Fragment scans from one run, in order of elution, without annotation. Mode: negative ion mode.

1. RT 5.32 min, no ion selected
288.290: 999

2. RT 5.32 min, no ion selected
241.200: 999

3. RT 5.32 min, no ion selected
241.000: 999

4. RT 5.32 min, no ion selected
255.200: 999

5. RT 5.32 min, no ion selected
255.200: 999

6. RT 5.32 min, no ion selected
255.200: 999

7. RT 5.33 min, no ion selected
255.200: 999

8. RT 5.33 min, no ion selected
288.290: 999

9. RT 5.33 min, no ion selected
241.200: 999

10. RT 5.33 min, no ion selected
241.000: 999

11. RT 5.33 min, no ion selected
255.200: 999

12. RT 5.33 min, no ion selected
255.200: 999

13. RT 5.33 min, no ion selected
255.200: 999

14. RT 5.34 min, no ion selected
255.200: 999

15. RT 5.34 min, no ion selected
288.290: 999

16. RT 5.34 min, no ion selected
241.200: 999

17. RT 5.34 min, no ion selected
241.000: 999

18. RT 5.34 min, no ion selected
255.200: 999

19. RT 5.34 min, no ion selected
255.200: 999

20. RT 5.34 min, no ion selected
255.200: 999

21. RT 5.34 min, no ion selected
255.200: 999

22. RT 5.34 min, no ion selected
288.290: 999

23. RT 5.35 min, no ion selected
241.200: 999

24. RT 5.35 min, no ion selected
241.000: 999

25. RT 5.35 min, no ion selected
255.200: 999

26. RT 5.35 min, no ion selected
255.200: 999

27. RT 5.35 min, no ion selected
255.200: 999

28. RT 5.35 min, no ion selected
255.200: 999

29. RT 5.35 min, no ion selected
288.290: 999

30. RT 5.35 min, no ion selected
241.200: 999

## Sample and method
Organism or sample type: Mus musculus
MS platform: Agilent 6460 QQQ
Preparation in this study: Liver extracted with 80% methanol; condensates separated by centrifugation; fractions methanol-extracted, reconstituted in 70% acetonitrile, spiked with SPLASH LIPIDOMIX; C18 reversed-phase LC, Agilent 6460 QQQ targeted.
Metabolite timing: added before incubation
Extract: no heat step
Method: standard dilution 1 in 20
Fraction: input
Treatment: MED1 low-complexity domain with 150 nM RNA
Material: liver metabolite extract with MED1 condensates
Study: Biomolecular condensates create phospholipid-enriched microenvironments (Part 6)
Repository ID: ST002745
